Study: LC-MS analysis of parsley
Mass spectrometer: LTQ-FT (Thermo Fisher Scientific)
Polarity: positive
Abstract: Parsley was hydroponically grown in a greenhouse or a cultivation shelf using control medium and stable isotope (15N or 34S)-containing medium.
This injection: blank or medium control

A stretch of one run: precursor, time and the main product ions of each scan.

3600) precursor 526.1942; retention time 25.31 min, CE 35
182.164:125 465.924:288 479.977:162 480.722:280 482.189:395 484.685:207 490.042:201 496.791:381 507.500:95 508.376:999 509.593:295 517.735:386

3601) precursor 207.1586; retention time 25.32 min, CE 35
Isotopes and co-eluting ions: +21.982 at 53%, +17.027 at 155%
89.002:195 133.091:431 145.030:309 151.038:999 165.985:40 189.121:130 191.026:43

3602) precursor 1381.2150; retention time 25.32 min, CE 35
1319.126:999

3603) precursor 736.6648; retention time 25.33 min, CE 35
718.229:999

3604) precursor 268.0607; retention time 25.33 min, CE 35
81.025:156 82.932:20 92.941:27 94.988:147 96.999:58 98.952:45 109.134:129 109.914:30 122.937:22 125.069:67 133.020:73 136.052:292 138.066:80 146.866:29 149.164:64 163.149:26 181.827:46 195.961:26 196.936:31 205.013:46 206.919:38 209.008:120 212.201:121 221.240:31 223.245:371 224.162:42 226.946:710 233.130:32 244.823:27 250.186:999 251.077:151 252.007:118 253.157:148

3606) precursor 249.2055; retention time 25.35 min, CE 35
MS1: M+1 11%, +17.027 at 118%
100.892:64 115.097:239 116.948:117 172.929:999 174.963:65 230.962:199

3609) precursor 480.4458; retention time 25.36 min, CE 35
192.966:319 367.103:342 372.828:735 378.188:274 394.150:229 407.964:206 419.882:230 435.428:208 444.133:999 453.997:409 456.512:352

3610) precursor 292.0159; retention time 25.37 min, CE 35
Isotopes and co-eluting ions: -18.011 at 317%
123.147:110 135.137:129 161.146:71 171.208:52 178.923:85 201.908:71 217.171:147 236.125:66 245.281:118 246.092:88 246.924:164 249.310:198 250.861:999 255.105:104 263.838:83 276.966:227

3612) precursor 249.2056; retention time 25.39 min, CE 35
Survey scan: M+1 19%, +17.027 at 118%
101.012:31 115.022:285 116.915:132 158.966:21 172.917:999 175.105:74 193.093:40 230.933:143

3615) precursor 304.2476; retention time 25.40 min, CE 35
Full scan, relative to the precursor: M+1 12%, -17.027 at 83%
199.092:208 241.115:35 258.964:117 262.833:580 263.970:69 280.832:81 286.186:409 286.871:999

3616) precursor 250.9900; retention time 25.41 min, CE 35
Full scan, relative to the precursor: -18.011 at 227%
116.948:46 174.983:32 205.024:24 209.225:26 210.057:46 232.933:999 234.963:27 235.961:46

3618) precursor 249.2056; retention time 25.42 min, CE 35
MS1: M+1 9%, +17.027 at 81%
100.918:53 114.966:299 116.953:151 133.063:26 172.995:999 175.083:45 203.165:35 231.001:118

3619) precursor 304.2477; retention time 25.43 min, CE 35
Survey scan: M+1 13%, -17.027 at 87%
198.892:82 258.308:22 259.134:38 262.908:269 286.010:304 286.915:999

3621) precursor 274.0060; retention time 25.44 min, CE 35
80.970:117 149.003:999 156.919:183 160.938:78 164.169:570 174.133:445 175.999:266 177.089:224 179.025:143 189.180:130 191.067:104 203.982:143 214.931:402 216.166:471 227.053:129 228.184:742 229.015:731 230.000:130 230.783:156 232.094:187 232.855:646 257.017:432 259.167:653

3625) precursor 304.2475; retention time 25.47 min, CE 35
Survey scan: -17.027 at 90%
124.083:26 199.087:86 218.914:23 258.190:31 258.922:30 262.823:342 263.761:32 280.834:34 285.863:229 286.783:999 288.156:21

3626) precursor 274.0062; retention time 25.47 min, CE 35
81.091:48 96.130:82 106.060:109 108.976:440 124.101:59 137.016:139 147.011:88 149.196:519 150.145:76 162.951:323 171.045:216 173.045:125 177.077:366 189.190:73 200.238:114 202.958:315 204.136:320 207.111:49 210.198:149 214.237:198 217.044:340 217.978:109 228.258:157 229.919:164 231.188:202 232.834:790 239.210:70 242.056:185 243.999:567 245.240:59 255.106:438 256.083:999 257.241:290 259.100:88

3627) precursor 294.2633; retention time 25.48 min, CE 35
172.948:22 249.018:999 252.956:22 276.057:38

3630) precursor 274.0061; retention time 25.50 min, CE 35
108.860:263 137.170:252 146.825:183 162.971:999 168.991:167 189.201:489 191.146:514 203.056:296 212.932:334 215.065:116 217.197:392 229.238:78 231.056:639 232.016:331 232.977:557 246.204:129 250.783:627 256.315:784 257.015:317 270.188:348

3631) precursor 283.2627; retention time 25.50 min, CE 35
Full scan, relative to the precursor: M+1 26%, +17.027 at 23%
80.935:39 92.980:32 95.077:178 96.925:74 104.971:31 106.975:80 109.055:128 110.951:24 121.007:82 122.968:48 135.033:124 138.938:34 141.062:24 149.047:183 150.955:57 155.036:44 163.017:99 164.904:48 168.992:35 177.122:61 183.101:65 185.022:41 187.114:32 198.996:24 204.966:30 209.065:27 213.148:32 225.144:27 227.194:26 236.945:50 239.150:27 241.217:30 241.991:55 247.184:451 265.273:999 266.988:135

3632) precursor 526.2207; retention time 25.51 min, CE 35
394.972:430 479.800:672 484.951:999 490.796:236 491.779:187 496.657:399 507.580:360 508.203:178 509.092:540 518.088:400

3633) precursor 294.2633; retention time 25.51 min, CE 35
249.066:999 252.923:30 276.006:45

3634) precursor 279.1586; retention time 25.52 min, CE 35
148.991:232 167.003:62 201.077:29 204.196:97 204.910:999 220.994:37 232.932:50 237.967:235 243.236:31 260.973:190 262.988:23

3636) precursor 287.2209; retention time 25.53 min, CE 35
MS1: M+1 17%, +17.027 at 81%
110.903:100 125.069:82 129.153:43 130.927:58 133.078:43 159.016:48 160.871:57 163.119:111 174.965:474 181.899:43 186.922:38 195.181:33 197.153:78 198.937:312 200.154:51 206.772:57 215.063:111 224.952:369 231.082:61 239.215:79 241.187:222 242.197:73 246.008:459 251.087:157 258.315:31 259.284:127 269.201:999 270.149:143 270.979:720 271.951:171 273.023:74 278.019:123

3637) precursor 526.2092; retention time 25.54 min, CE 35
440.083:395 440.862:240 445.842:180 480.086:373 481.158:258 484.859:999 487.998:270 508.404:181 509.495:198

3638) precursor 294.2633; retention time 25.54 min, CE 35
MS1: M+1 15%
173.053:27 249.079:999 252.865:33 275.896:30 277.136:25

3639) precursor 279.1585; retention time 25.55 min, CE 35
95.090:24 134.942:23 148.938:354 166.937:76 204.909:999 219.206:36 221.164:22 223.124:43 233.036:86 237.735:342 238.948:20 243.133:63 249.922:22 250.914:34 255.767:30 261.073:135 263.323:22

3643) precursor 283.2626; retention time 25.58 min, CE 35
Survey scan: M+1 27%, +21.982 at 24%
80.997:37 93.027:62 94.936:157 96.934:50 106.998:53 108.954:175 121.090:47 122.994:54 129.053:39 135.032:154 137.100:43 149.017:123 151.154:42 152.972:25 155.163:66 157.013:40 163.107:100 165.066:35 176.973:48 190.993:36 199.108:26 205.170:25 213.206:80 225.071:21 237.031:46 241.241:42 247.245:355 254.957:55 265.154:999 266.154:36 267.080:118

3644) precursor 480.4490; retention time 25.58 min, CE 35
415.463:160 434.151:106 434.854:128 436.055:117 436.656:298 439.054:742 462.061:999

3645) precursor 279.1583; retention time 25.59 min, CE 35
95.087:22 148.940:405 166.975:97 200.989:32 205.007:999 221.040:39 222.919:38 232.881:64 237.958:240 243.134:49 251.020:34 261.150:221 263.040:39

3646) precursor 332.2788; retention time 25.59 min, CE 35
141.074:27 161.144:70 190.959:33 196.906:35 210.798:21 222.144:31 249.981:39 251.137:80 252.822:25 254.018:123 269.084:98 271.952:25 285.333:71 286.212:285 289.864:34 290.861:156 297.319:61 313.912:999 314.782:33 317.102:63

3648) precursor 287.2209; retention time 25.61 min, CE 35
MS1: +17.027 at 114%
110.093:39 119.103:61 156.999:35 161.010:66 163.181:93 171.206:229 173.056:109 174.071:65 175.047:694 178.909:57 186.876:141 189.002:149 199.046:527 203.151:64 205.922:68 213.197:266 223.001:646 224.890:422 225.878:192 229.200:323 241.172:130 242.003:57 242.905:136 245.003:209 245.922:155 246.822:110 252.806:35 269.255:999 269.976:328 270.982:904 272.060:58 273.085:456

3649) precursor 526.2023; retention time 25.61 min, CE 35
199.047:248 409.833:415 421.432:651 445.276:273 451.781:107 462.105:293 481.018:393 485.206:545 485.998:232 489.945:914 491.810:429 496.275:276 497.233:999 501.654:711 507.811:852

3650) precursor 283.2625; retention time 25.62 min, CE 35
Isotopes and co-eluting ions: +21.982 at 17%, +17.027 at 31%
81.023:26 92.936:27 94.960:116 97.039:59 107.081:46 109.005:97 111.072:22 120.990:51 123.061:29 129.100:21 135.013:191 137.145:55 149.026:101 151.071:105 157.066:59 163.059:23 165.199:24 177.161:64 185.099:26 191.044:28 209.261:25 212.926:31 226.987:28 237.080:38 238.180:20 239.161:29 241.076:34 242.023:20 247.180:426 265.139:999 266.200:24 267.032:133 269.181:33

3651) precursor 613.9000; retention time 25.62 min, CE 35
355.919:264 358.318:293 567.442:302 577.930:815 586.721:307 595.609:462 597.072:999

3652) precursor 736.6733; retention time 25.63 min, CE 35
645.906:354 655.206:547 673.051:637 700.043:464 701.002:999 726.849:421

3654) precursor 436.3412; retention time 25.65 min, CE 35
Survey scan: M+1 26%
390.441:114 391.129:999

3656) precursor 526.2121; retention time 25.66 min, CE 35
418.795:325 440.805:423 463.186:999 481.106:427 491.129:566 507.896:806 508.900:734

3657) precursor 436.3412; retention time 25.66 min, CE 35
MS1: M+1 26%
148.858:73 345.070:39 390.787:20 392.267:999 395.918:53 401.902:37 419.063:62

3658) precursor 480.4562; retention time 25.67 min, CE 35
363.057:199 370.408:314 397.120:403 407.283:501 412.112:199 433.881:231 435.225:126 439.035:999 456.283:348 459.145:294 471.409:637

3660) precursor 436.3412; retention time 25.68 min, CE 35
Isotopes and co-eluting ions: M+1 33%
149.014:28 390.457:109 391.110:999 418.003:25
